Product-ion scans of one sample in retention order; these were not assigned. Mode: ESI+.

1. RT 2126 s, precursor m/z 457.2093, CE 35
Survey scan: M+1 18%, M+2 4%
moz = [205.1053, 277.0633, 289.0997, 295.1271, 299.1034, 306.8923, 317.2987, 319.0158, 325.0945, 327.2429, 335.2264, 358.8693, 367.2622, 368.9908, 386.2257, 395.2937, 411.0371, 413.0965, 415.4308, 421.1028, 439.1806, 451.9206]
ab = [5, 18, 36, 18, 6, 9, 14, 7, 23, 15, 20, 5, 9, 10, 5, 16, 12, 23, 8, 27, 100, 11]

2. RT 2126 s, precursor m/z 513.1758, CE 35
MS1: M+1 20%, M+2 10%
moz = [333.2518, 338.1771, 349.1838, 350.2573, 351.2747, 442.2129, 451.2592, 477.1429, 495.2625, 496.2155]
ab = [3, 1, 15, 21, 13, 1, 1, 5, 100, 3]

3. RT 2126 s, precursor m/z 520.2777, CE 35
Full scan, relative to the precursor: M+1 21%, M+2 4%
moz = [189.1008, 276.9792, 295.0992, 327.1649, 341.2990, 403.1777, 438.2111, 439.0045, 446.0989, 456.4304, 457.0336, 476.4028]
ab = [27, 100, 54, 2, 1, 2, 5, 29, 1, 3, 6, 2]

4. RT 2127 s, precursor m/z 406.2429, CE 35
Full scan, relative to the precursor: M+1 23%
moz = [240.1884, 240.9665, 243.0107, 244.0984, 245.1722, 249.1203, 255.3040, 280.0982, 308.2739, 311.0118, 316.1802, 336.0964, 342.0393, 351.0705, 360.0775, 362.0338, 363.0815, 379.2835, 387.9105, 389.2666]
ab = [9, 7, 13, 71, 82, 33, 10, 16, 8, 10, 9, 74, 19, 14, 28, 100, 21, 71, 44, 43]

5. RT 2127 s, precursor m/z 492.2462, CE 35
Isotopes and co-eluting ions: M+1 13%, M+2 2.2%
moz = [189.0640, 189.9937, 211.1203, 243.1113, 277.0711, 278.1569, 295.0794, 296.1522, 331.1397, 345.1144, 351.1225, 362.9876, 377.1530, 405.2470, 439.2003, 440.0037, 449.2931, 457.7942, 467.3116, 475.1616, 475.8989, 484.3024]
ab = [1, 1, 3, 4, 15, 23, 18, 40, 6, 1, 2, 2, 2, 2, 20, 60, 2, 100, 1, 6, 2, 2]

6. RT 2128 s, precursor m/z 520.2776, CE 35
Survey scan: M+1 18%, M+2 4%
moz = [189.1095, 277.0826, 295.0994, 327.1304, 341.2131, 403.1235, 420.9473, 438.3538, 439.0501, 456.9671, 476.3340]
ab = [32, 100, 59, 2, 1, 1, 2, 8, 28, 8, 2]

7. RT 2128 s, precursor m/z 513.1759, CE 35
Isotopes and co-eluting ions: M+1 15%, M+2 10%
moz = [333.0303, 349.3423, 350.2314, 351.3202, 477.2541, 495.1879]
ab = [1, 7, 13, 8, 6, 100]

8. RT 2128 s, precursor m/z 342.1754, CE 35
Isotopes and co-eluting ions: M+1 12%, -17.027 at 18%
moz = [117.0202, 162.8691, 179.0835, 180.1064, 279.1183, 297.0825, 323.7391, 324.7109]
ab = [1, 7, 3, 2, 4, 100, 4, 15]

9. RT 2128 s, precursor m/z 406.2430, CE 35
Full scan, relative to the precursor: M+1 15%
moz = [168.1127, 220.1812, 226.9560, 243.0836, 244.2442, 245.1747, 285.1053, 294.2514, 298.3530, 301.8407, 316.7191, 320.1754, 320.8345, 336.2601, 347.3587, 351.0653, 362.3594, 365.0813, 379.0491, 388.1798, 389.1623, 391.3015]
ab = [10, 11, 9, 10, 11, 47, 8, 11, 9, 18, 10, 9, 12, 9, 10, 12, 11, 14, 100, 34, 46, 9]

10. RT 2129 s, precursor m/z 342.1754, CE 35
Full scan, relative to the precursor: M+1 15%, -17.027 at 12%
moz = [116.9779, 162.8743, 179.0290, 180.0419, 279.1743, 297.1316, 323.3640]
ab = [3, 17, 3, 3, 4, 100, 2]

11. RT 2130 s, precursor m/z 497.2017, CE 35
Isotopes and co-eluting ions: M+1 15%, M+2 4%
moz = [191.1449, 317.1638, 335.2085, 461.2107, 462.2245, 479.2612, 480.3861]
ab = [3, 9, 13, 21, 2, 100, 7]

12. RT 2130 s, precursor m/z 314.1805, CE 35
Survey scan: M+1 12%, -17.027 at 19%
moz = [260.9180, 286.3076, 296.9891]
ab = [1, 5, 100]

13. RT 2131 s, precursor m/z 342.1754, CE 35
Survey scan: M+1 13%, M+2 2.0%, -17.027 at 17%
moz = [116.9924, 127.0767, 162.8397, 179.0499, 179.9660, 279.0743, 297.1694, 313.9245, 323.3261, 323.9397]
ab = [7, 1, 54, 3, 3, 3, 100, 2, 7, 6]

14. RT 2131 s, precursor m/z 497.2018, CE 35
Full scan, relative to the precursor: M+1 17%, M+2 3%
moz = [191.1483, 317.1589, 335.2183, 461.2688, 462.2671, 479.2288, 480.2406]
ab = [4, 9, 13, 21, 2, 100, 8]

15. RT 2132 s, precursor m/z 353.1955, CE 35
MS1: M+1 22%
moz = [111.0600, 120.9886, 135.0625, 163.0910, 173.0941, 191.1089, 209.0718, 297.2160, 310.1691, 321.2092, 324.9461, 335.0999]
ab = [2, 1, 2, 1, 6, 100, 2, 2, 1, 1, 1, 9]

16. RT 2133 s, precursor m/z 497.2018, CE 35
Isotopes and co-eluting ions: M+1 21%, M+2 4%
moz = [191.0893, 317.1888, 335.2697, 461.2625, 462.2121, 479.2073, 480.3627]
ab = [4, 9, 13, 21, 1, 100, 6]

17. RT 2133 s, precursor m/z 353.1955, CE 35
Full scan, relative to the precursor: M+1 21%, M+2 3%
moz = [110.9745, 118.9643, 121.0629, 123.0823, 131.0053, 134.9143, 146.9935, 149.0366, 163.1160, 173.1155, 191.1893, 209.2416, 297.0844, 311.1867, 335.1333]
ab = [1, 2, 1, 1, 2, 3, 1, 1, 2, 6, 100, 2, 2, 1, 7]

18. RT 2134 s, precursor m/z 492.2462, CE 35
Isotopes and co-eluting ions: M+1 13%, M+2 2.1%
moz = [191.2119, 277.0634, 277.8430, 279.0309, 295.1567, 296.1705, 297.1281, 408.2020, 438.9151, 439.9680, 440.9177, 449.3101, 450.5020, 456.8114, 458.7521, 476.1444]
ab = [2, 5, 7, 15, 6, 9, 21, 1, 1, 6, 57, 1, 1, 4, 100, 8]

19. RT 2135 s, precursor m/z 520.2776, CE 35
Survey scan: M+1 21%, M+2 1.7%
moz = [189.1048, 190.1084, 277.0582, 278.1119, 295.0982, 296.1956, 371.1265, 422.0345, 439.0312, 440.0726, 456.7339, 457.8336, 475.1713, 503.2240]
ab = [26, 22, 61, 100, 34, 58, 1, 3, 13, 42, 3, 13, 3, 4]

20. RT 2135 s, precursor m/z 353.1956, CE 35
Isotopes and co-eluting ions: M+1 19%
moz = [111.1105, 131.0673, 133.0505, 135.1055, 146.9874, 149.0977, 163.0302, 173.1594, 191.1739, 209.0534, 296.8067, 311.2892, 335.2079]
ab = [2, 1, 2, 2, 1, 1, 2, 8, 100, 2, 1, 2, 7]

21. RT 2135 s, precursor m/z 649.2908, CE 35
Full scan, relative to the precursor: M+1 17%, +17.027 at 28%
moz = [275.1241, 292.9145, 311.3579, 325.3298, 333.1257, 343.3539, 354.7919, 431.0961, 433.0563, 473.2708, 484.7966, 487.2324, 503.3486, 518.3821, 562.2325, 587.1492, 599.4538, 607.0692, 631.0951, 631.7047, 632.9605, 634.6483]
ab = [8, 8, 11, 9, 8, 12, 8, 8, 8, 39, 11, 100, 7, 10, 11, 10, 11, 10, 96, 20, 17, 11]

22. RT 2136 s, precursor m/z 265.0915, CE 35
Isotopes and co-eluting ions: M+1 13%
moz = [86.1000, 114.0919, 114.8953, 123.0278, 132.0424, 144.9705, 149.0290, 157.1359, 160.9773, 167.1630, 173.1789, 181.0385, 190.8332, 196.8631, 219.1733, 221.1746, 223.0037, 228.8976, 235.0646, 237.1374, 247.1264, 248.9490]
ab = [5, 5, 8, 6, 15, 6, 16, 5, 5, 6, 8, 10, 6, 6, 16, 11, 11, 22, 6, 17, 100, 6]

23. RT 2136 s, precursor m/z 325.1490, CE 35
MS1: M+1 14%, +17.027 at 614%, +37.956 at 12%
moz = [162.9036, 212.0801, 213.0880, 235.2220, 265.2760, 268.1788, 269.2241, 277.1775, 281.2291, 289.1681, 293.1621, 297.0525, 307.0481, 310.0367]
ab = [3, 3, 2, 1, 2, 100, 47, 2, 2, 2, 4, 1, 12, 1]

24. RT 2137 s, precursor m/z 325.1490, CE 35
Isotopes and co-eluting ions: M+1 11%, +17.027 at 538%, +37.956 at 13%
moz = [163.0170, 212.0758, 213.1425, 261.1268, 265.2058, 268.1439, 269.1468, 289.1674, 293.0993, 297.1851, 307.0395]
ab = [3, 3, 2, 1, 2, 100, 52, 1, 4, 2, 12]

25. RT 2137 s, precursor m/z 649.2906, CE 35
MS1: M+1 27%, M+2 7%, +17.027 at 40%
moz = [232.9488, 275.1630, 397.0633, 422.9380, 440.0456, 457.0651, 470.1037, 479.2736, 487.3143, 517.0887, 527.0524, 541.7141, 559.4005, 561.3727, 568.9929, 587.9766, 594.9276, 605.5038, 606.5753, 624.9026, 630.9931, 633.4427]
ab = [9, 9, 9, 20, 8, 10, 6, 15, 100, 26, 13, 7, 19, 9, 17, 11, 9, 7, 29, 11, 62, 7]

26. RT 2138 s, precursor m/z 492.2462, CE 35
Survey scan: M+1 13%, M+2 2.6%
moz = [167.1812, 189.0702, 191.1236, 196.2180, 277.0085, 278.1165, 279.0452, 295.1491, 296.3333, 297.0698, 324.0656, 361.9275, 438.9887, 440.2119, 441.0012, 456.7549, 458.0079, 458.8729, 464.7220, 469.2767, 474.0243, 476.3738]
ab = [2, 2, 2, 2, 12, 7, 29, 7, 13, 34, 3, 5, 3, 14, 74, 4, 14, 100, 3, 3, 3, 9]

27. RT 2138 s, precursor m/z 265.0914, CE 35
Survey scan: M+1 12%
moz = [98.9803, 130.0845, 131.9910, 146.1029, 149.1573, 172.1177, 175.1809, 187.1355, 193.0839, 195.0110, 205.1938, 207.0824, 209.1682, 217.2074, 219.0144, 221.0155, 222.0640, 229.1035, 233.2664, 237.0964, 247.0916, 250.2529]
ab = [5, 3, 13, 5, 5, 8, 4, 6, 8, 5, 11, 5, 8, 7, 8, 13, 6, 26, 4, 11, 100, 12]

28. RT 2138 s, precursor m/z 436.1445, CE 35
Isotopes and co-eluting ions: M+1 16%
moz = [175.1354, 229.0676, 273.0956, 275.2747, 289.2496, 296.0388, 305.2979, 305.9792, 309.0685, 311.7053, 316.1459, 323.3168, 327.2714, 332.1608, 337.1370, 345.0614, 391.1125, 395.2401, 399.3820, 407.6622, 418.1930, 426.2592]
ab = [22, 21, 24, 100, 18, 11, 32, 9, 11, 8, 11, 11, 12, 23, 10, 8, 22, 8, 30, 9, 30, 14]

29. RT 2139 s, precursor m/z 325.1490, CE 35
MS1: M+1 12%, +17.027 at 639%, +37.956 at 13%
moz = [162.9888, 212.0942, 213.1210, 265.0505, 268.1397, 269.1432, 277.1068, 279.0794, 289.1806, 293.1883, 307.0591]
ab = [4, 2, 1, 2, 100, 51, 1, 1, 1, 4, 14]

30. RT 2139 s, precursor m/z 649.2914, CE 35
moz = [293.2733, 336.9916, 349.3911, 356.9854, 361.2797, 382.9621, 384.9300, 405.8027, 469.1694, 487.1110, 490.4899, 515.5197, 519.0859, 567.8541, 570.6130, 575.8048, 598.1686, 605.3369, 606.8887, 613.3926, 631.2139, 639.8177]
ab = [9, 7, 10, 8, 12, 9, 17, 10, 18, 72, 15, 8, 7, 7, 8, 17, 7, 13, 15, 6, 100, 6]

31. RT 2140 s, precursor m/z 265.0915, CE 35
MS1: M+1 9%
moz = [102.0774, 115.9685, 136.8593, 160.2012, 162.8344, 171.9618, 181.1484, 182.9438, 187.1255, 188.9870, 195.1276, 199.1512, 205.0755, 207.1752, 219.0715, 221.1377, 223.2371, 229.2059, 234.1786, 237.2349, 247.1019, 249.7707]
ab = [5, 3, 3, 3, 6, 3, 3, 4, 7, 4, 4, 6, 13, 7, 14, 12, 4, 26, 3, 27, 100, 8]

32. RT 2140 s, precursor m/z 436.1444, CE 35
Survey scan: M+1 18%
moz = [208.9772, 229.0755, 231.0907, 247.0101, 254.1352, 254.9735, 264.9945, 273.2648, 274.1051, 275.0999, 315.0673, 317.2498, 326.7736, 335.2814, 345.3994, 362.0765, 363.2836, 388.2887, 395.2296, 399.4608, 417.4012, 418.2772]
ab = [8, 11, 14, 8, 7, 14, 14, 20, 31, 26, 7, 7, 8, 20, 14, 7, 10, 8, 6, 12, 100, 37]

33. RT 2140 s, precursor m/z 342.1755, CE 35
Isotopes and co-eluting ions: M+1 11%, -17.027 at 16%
moz = [162.9395, 163.8789, 178.9961, 181.1135, 185.0864, 201.9861, 209.1186, 211.1072, 221.1925, 238.9724, 242.1408, 243.1600, 252.7458, 255.1606, 264.9277, 282.2314, 283.1854, 297.0865, 298.2053, 299.2959, 301.0630, 307.2743]
ab = [24, 12, 8, 33, 9, 7, 6, 5, 7, 9, 7, 100, 4, 4, 4, 6, 12, 51, 83, 8, 12, 5]

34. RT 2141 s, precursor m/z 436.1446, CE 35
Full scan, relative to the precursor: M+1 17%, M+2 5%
moz = [202.9821, 211.0895, 229.0111, 247.1756, 264.9583, 272.0707, 273.1457, 275.1377, 305.3206, 307.2563, 311.0942, 316.1227, 334.8593, 335.9650, 347.7907, 354.2192, 363.2737, 393.9074, 417.4960, 418.2265, 418.9543, 427.1550]
ab = [13, 8, 26, 17, 100, 17, 19, 51, 27, 9, 8, 14, 10, 16, 11, 24, 12, 9, 43, 65, 14, 10]

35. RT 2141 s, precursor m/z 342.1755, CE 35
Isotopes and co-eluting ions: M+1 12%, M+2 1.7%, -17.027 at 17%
moz = [105.0809, 123.0766, 135.1118, 163.0019, 164.0506, 181.1821, 185.0357, 212.8188, 221.2535, 243.2279, 277.7005, 279.1322, 285.2709, 297.2194, 298.0435, 299.1872, 307.1451, 312.1351, 321.2950, 324.3356, 325.3496, 326.2914]
ab = [3, 5, 6, 17, 8, 15, 5, 4, 4, 18, 4, 3, 5, 24, 18, 5, 7, 3, 3, 70, 100, 6]

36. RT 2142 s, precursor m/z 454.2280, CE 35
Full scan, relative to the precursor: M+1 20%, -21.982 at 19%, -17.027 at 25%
moz = [210.2308, 212.0715, 266.9713, 274.2754, 291.2299, 292.2732, 316.9215, 321.1025, 322.1028, 334.3095, 348.9299, 373.3344, 380.1450, 391.4037, 392.2344, 395.2312, 409.0714, 410.4204, 411.9919, 418.3550, 436.2774, 437.0384]
ab = [16, 12, 11, 22, 17, 42, 24, 25, 75, 17, 15, 17, 11, 22, 26, 14, 20, 21, 11, 19, 100, 47]

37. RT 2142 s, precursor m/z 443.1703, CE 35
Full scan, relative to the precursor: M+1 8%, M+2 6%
moz = [131.0712, 133.0771, 147.0380, 162.9887, 175.0925, 176.9785, 191.0133, 195.0005, 205.1807, 209.1364, 235.1502, 251.1007, 279.0777, 281.1508, 297.1511, 311.0414, 363.1200, 365.1990, 397.1605, 398.7610, 425.1186]
ab = [3, 3, 34, 2, 4, 7, 7, 4, 3, 2, 3, 23, 24, 2, 100, 4, 1, 2, 4, 2, 26]

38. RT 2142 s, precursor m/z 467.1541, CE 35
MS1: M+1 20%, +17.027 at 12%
moz = [179.0026, 301.0964, 305.1511, 315.3287, 321.2358, 322.3071, 335.2457, 336.8474, 339.1341, 347.3970, 365.0051, 369.1695, 371.3302, 377.3767, 401.2391, 403.3130, 407.3993, 423.1326, 425.4993, 431.3624, 437.3849, 449.1145]
ab = [9, 8, 100, 7, 5, 5, 7, 6, 5, 16, 13, 6, 8, 9, 34, 6, 6, 29, 9, 36, 8, 83]

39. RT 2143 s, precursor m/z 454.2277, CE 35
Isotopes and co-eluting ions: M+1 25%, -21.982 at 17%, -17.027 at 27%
moz = [202.9712, 211.1521, 256.1137, 257.1878, 291.2607, 306.3434, 322.1584, 351.8215, 364.8313, 376.2460, 383.0045, 384.0374, 390.9611, 395.0847, 400.3164, 407.9433, 410.3091, 418.7419, 428.1992, 436.3530, 439.3470, 445.2684]
ab = [22, 14, 11, 9, 11, 13, 11, 8, 17, 14, 10, 10, 15, 22, 15, 16, 23, 12, 35, 100, 8, 13]

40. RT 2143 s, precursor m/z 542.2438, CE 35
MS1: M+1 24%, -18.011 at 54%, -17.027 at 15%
moz = [275.1332, 327.0359, 345.1057, 363.3019, 373.2055, 449.1577, 452.6785, 470.6711, 471.3361, 472.5338, 488.5757, 489.2032, 498.2644, 505.2306, 506.3376, 506.9805, 507.7291, 515.3232, 523.7425, 524.4528, 525.0892]
ab = [1, 2, 4, 3, 1, 2, 2, 3, 15, 1, 4, 52, 1, 1, 10, 100, 2, 1, 6, 17, 7]

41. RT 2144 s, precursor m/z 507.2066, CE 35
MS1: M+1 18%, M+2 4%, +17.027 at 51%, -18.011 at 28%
moz = [153.1461, 182.9145, 189.1080, 253.0716, 277.2563, 278.0795, 295.1917, 296.1689, 327.1038, 328.1734, 345.1580, 373.2683, 375.1523, 377.2430, 385.0208, 429.3506, 431.2244, 440.2411, 453.3587, 458.4900, 471.2208, 489.2348]
ab = [6, 8, 7, 8, 11, 7, 15, 9, 78, 80, 26, 6, 18, 15, 8, 9, 6, 8, 15, 11, 33, 100]

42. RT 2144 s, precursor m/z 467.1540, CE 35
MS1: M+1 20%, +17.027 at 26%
moz = [139.1078, 152.8157, 256.1656, 271.1920, 277.3317, 287.1210, 305.2154, 315.1804, 319.0659, 322.8666, 325.1926, 329.0631, 334.7247, 377.4193, 379.2354, 388.1278, 401.3535, 423.3217, 429.8873, 431.1855, 448.5294, 449.2978]
ab = [6, 6, 8, 6, 7, 5, 89, 6, 7, 5, 11, 10, 12, 15, 9, 7, 45, 24, 9, 13, 18, 100]

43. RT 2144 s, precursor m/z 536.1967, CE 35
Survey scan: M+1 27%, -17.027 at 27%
moz = [164.9316, 219.1618, 284.1535, 327.2079, 328.2495, 329.2551, 350.9347, 355.1655, 356.2596, 363.0502, 380.7795, 386.8062, 404.0217, 409.7697, 456.9601, 472.5283, 489.9799, 500.2425, 501.1714, 517.3477, 518.3639, 526.6555]
ab = [12, 11, 15, 48, 67, 31, 10, 12, 17, 21, 11, 100, 15, 10, 9, 9, 10, 9, 18, 15, 32, 9]

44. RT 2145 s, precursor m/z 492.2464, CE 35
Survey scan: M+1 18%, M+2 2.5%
moz = [202.9127, 270.2791, 276.9661, 295.1269, 329.3380, 330.0561, 354.3154, 360.1965, 373.0376, 414.3244, 428.3777, 438.8267, 445.8400, 447.7871, 448.5487, 455.9743, 456.7931, 457.4570, 464.7929, 472.9134, 474.3717, 475.3727]
ab = [2, 4, 38, 40, 6, 3, 2, 5, 3, 2, 3, 81, 3, 7, 2, 5, 100, 9, 2, 3, 10, 4]

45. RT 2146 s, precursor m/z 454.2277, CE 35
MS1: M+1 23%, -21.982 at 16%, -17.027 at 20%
moz = [142.9209, 239.1486, 263.1695, 264.0504, 276.0917, 280.1608, 302.8833, 321.9837, 349.1223, 356.0784, 384.1083, 385.3295, 390.3340, 391.1651, 401.3003, 407.8790, 419.3305, 424.4064, 426.0376, 436.2748, 437.3717, 444.7944]
ab = [7, 14, 8, 7, 7, 6, 7, 16, 6, 23, 12, 27, 10, 7, 10, 13, 14, 7, 13, 100, 7, 13]

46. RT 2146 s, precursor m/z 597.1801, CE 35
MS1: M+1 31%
moz = [303.0135, 332.2873, 411.0400, 423.2051, 429.0746, 435.2543, 441.2166, 447.0789, 449.0804, 459.0594, 464.9764, 475.2172, 476.9186, 483.0496, 495.0228, 507.1082, 512.9521, 525.1076, 543.0779, 561.0992, 578.3121, 578.9682]
ab = [1, 1, 1, 1, 2, 4, 5, 3, 2, 100, 3, 2, 16, 12, 1, 2, 7, 52, 18, 91, 8, 38]

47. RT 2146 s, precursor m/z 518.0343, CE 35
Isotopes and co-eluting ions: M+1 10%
moz = [238.8846, 305.0305, 320.9435, 355.0319, 379.4360, 419.6942, 421.3087, 442.0490, 453.2330, 454.3090, 458.0522, 459.4362, 471.6834, 472.3458, 474.1210, 482.5392, 483.4778, 484.3221, 485.3104, 489.1995, 499.1114, 500.2106]
ab = [7, 6, 8, 13, 15, 6, 7, 100, 6, 9, 10, 6, 66, 18, 11, 7, 16, 53, 12, 8, 33, 9]

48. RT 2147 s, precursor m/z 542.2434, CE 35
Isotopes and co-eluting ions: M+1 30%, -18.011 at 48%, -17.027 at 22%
moz = [275.1142, 306.7900, 326.7563, 345.2028, 362.9302, 380.2415, 451.2258, 453.2111, 470.7796, 471.4495, 488.5921, 489.2433, 498.1738, 507.0278, 523.0617, 524.3939, 525.2203]
ab = [2, 2, 1, 3, 4, 1, 1, 2, 6, 9, 5, 26, 1, 100, 2, 18, 6]

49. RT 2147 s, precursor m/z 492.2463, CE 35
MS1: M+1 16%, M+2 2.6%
moz = [191.1156, 235.0394, 245.0862, 260.0251, 277.0991, 295.2267, 312.1097, 331.3431, 347.4180, 390.1403, 432.4537, 433.1414, 434.3540, 438.8482, 450.4226, 456.1745, 456.9899, 461.2382, 462.7983, 474.1827, 482.9935, 483.8830]
ab = [3, 5, 5, 3, 68, 53, 4, 4, 5, 4, 3, 3, 3, 98, 6, 13, 100, 4, 6, 18, 4, 7]

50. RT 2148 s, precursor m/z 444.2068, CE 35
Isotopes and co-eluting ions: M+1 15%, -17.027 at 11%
moz = [146.9217, 148.0833, 162.8777, 192.1275, 250.9266, 252.2496, 264.7324, 278.1846, 279.1190, 280.1031, 282.2787, 297.2690, 298.1938, 302.8667, 312.1797, 320.8082, 338.2235, 338.9792, 366.2977, 408.3112, 414.1834, 426.3084]
ab = [12, 10, 10, 5, 10, 4, 6, 5, 5, 7, 5, 20, 53, 7, 5, 82, 10, 100, 4, 11, 10, 98]

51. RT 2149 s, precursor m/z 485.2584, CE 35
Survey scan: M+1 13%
moz = [202.2408, 261.0766, 278.1077, 305.2477, 309.2586, 323.1746, 335.2685, 336.3383, 337.2466, 353.0304, 384.7590, 401.1627, 431.1773, 441.1056, 449.2636, 467.1529, 467.7625, 472.9156]
ab = [1, 1, 1, 4, 2, 7, 41, 2, 2, 3, 2, 4, 4, 2, 4, 100, 1, 1]

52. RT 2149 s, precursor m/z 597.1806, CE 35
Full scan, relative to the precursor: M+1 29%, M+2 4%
moz = [405.1099, 417.0093, 423.1379, 429.2626, 435.1006, 441.1304, 447.1031, 457.0938, 459.0875, 476.9818, 483.2053, 489.1328, 493.0163, 506.5574, 507.3283, 513.0453, 524.5090, 525.1934, 543.0610, 553.1686, 561.0472, 578.7802]
ab = [3, 2, 4, 4, 3, 7, 4, 2, 100, 20, 10, 1, 2, 2, 3, 6, 3, 57, 24, 1, 89, 43]

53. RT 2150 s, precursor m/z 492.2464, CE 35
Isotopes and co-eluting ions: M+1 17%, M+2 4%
moz = [189.1709, 277.0706, 295.2035, 297.1290, 312.3001, 313.3389, 321.2350, 330.2618, 331.2753, 360.2593, 414.8673, 420.7781, 433.0744, 433.8422, 438.2662, 438.8752, 444.3635, 456.0534, 456.8930, 473.4525, 474.2325, 474.9051]
ab = [7, 37, 48, 6, 9, 6, 3, 4, 5, 10, 3, 7, 4, 5, 12, 61, 5, 14, 100, 5, 8, 4]

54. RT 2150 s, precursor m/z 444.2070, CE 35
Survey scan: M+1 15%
moz = [130.9404, 147.0981, 162.9512, 206.0349, 250.7769, 280.1366, 283.1890, 297.1600, 298.1377, 311.0739, 312.0251, 320.0543, 320.8513, 338.4173, 339.0728, 363.8285, 399.3058, 411.5045, 414.3081, 415.4988, 426.1147, 427.0282]
ab = [3, 4, 9, 4, 5, 3, 2, 10, 18, 2, 3, 7, 54, 25, 67, 4, 2, 6, 2, 2, 100, 2]

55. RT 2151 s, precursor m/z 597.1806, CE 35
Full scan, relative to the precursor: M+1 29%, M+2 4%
moz = [181.0975, 207.2442, 225.1259, 243.1105, 358.1735, 381.1035, 442.1562, 448.1298, 459.1658, 460.0452, 476.7109, 478.0732, 484.0803, 514.1987, 526.1853, 544.0959, 553.5716, 562.1283, 567.7192, 579.0234, 579.9982, 581.2845]
ab = [18, 10, 9, 36, 4, 3, 11, 4, 17, 74, 3, 8, 5, 5, 56, 26, 2, 100, 4, 6, 32, 5]

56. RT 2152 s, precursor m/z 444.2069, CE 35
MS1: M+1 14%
moz = [127.0514, 144.8620, 163.0063, 175.1109, 183.0829, 261.0018, 279.0963, 282.2869, 297.0965, 298.2197, 321.1736, 338.3391, 339.0287, 363.2811, 365.7668, 383.4367, 400.2976, 409.2336, 422.9392, 426.1327, 426.9997, 435.1913]
ab = [2, 2, 7, 2, 2, 2, 3, 2, 3, 7, 27, 25, 64, 2, 2, 3, 3, 3, 2, 100, 3, 2]

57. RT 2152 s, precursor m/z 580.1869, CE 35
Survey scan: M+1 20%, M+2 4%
moz = [189.0198, 205.0466, 211.0207, 229.0795, 230.9414, 247.0834, 248.8200, 302.8966, 315.1147, 320.9651, 333.0538, 351.1353, 369.1765, 386.8010, 388.9578, 404.1646, 406.3154, 406.9721, 417.1786, 424.7325, 509.1163, 526.8875]
ab = [6, 9, 9, 34, 24, 23, 19, 9, 16, 5, 100, 49, 70, 8, 42, 14, 11, 41, 5, 22, 5, 8]

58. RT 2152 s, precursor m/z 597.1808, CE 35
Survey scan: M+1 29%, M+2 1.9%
moz = [181.0155, 206.9836, 243.0827, 406.2045, 435.1418, 447.8414, 458.9406, 459.5450, 460.1750, 466.2387, 478.1279, 484.1821, 508.1155, 514.2452, 525.7219, 526.3220, 543.9932, 562.1561, 566.7520, 579.8895, 580.6435, 585.3799]
ab = [17, 6, 30, 6, 10, 7, 6, 6, 66, 7, 19, 9, 6, 6, 5, 33, 14, 100, 4, 52, 4, 9]

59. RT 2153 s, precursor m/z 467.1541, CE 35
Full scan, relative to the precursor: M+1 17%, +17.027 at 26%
moz = [169.1342, 271.0870, 283.3032, 285.0205, 286.6901, 301.1999, 305.1285, 313.3511, 333.0107, 334.1948, 342.3007, 366.9497, 371.2856, 377.1440, 379.3951, 401.2019, 423.5171, 431.3880, 435.2890, 449.3475, 450.7857, 451.8554]
ab = [7, 21, 10, 11, 12, 9, 70, 7, 21, 16, 8, 7, 6, 21, 6, 43, 15, 12, 10, 100, 19, 8]

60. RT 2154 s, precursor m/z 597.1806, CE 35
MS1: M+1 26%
moz = [181.1570, 224.8873, 243.0485, 418.1472, 429.7133, 435.0245, 436.2467, 437.3234, 442.1076, 448.1254, 459.1284, 460.1359, 477.1108, 478.0258, 484.0096, 514.1826, 526.1629, 544.1440, 562.0872, 563.1819, 575.8477, 579.7400]
ab = [23, 10, 52, 4, 4, 4, 11, 5, 18, 6, 10, 91, 6, 23, 10, 12, 81, 15, 100, 5, 7, 38]

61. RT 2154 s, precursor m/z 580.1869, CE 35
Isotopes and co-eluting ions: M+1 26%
moz = [205.1016, 211.0856, 229.1193, 230.9747, 247.0596, 248.9153, 260.8809, 273.2024, 302.8230, 315.1234, 333.0166, 351.0189, 368.3256, 369.1345, 386.9574, 388.9763, 404.1793, 406.3279, 407.0619, 417.2172, 424.2033, 424.9708]
ab = [13, 8, 36, 35, 28, 27, 8, 6, 14, 15, 97, 48, 10, 100, 8, 45, 16, 10, 42, 7, 8, 21]

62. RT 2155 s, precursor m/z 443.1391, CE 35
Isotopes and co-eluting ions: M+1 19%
moz = [146.9787, 204.8891, 251.2193, 279.1596, 288.9952, 295.0389, 297.0404, 311.1954, 345.3494, 363.1928, 365.1027, 365.7551, 383.2589, 399.2078, 425.2317]
ab = [2, 2, 3, 2, 1, 2, 11, 2, 1, 2, 1, 1, 1, 2, 100]

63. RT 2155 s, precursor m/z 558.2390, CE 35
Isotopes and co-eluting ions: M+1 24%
moz = [203.0722, 245.8910, 324.6537, 341.8412, 343.0815, 351.3995, 361.0945, 367.1949, 368.3205, 378.8331, 388.8713, 405.2430, 424.3658, 425.1375, 457.0822, 459.2107, 484.3474, 498.3897, 511.8318, 522.3484, 540.2465, 549.3105]
ab = [7, 7, 4, 6, 19, 6, 51, 5, 10, 100, 6, 5, 4, 7, 7, 8, 7, 7, 5, 5, 36, 7]

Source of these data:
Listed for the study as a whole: Petroselinum crispum, blank sample
Instrument: LTQ-FT (Thermo Fisher Scientific)
Sample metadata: cultivar: Paramount; treatment: greenhouse grown, 15N labeled; organism: Petroselinum crispum; tissue: shoot
Title: LC-MS analysis of parsley
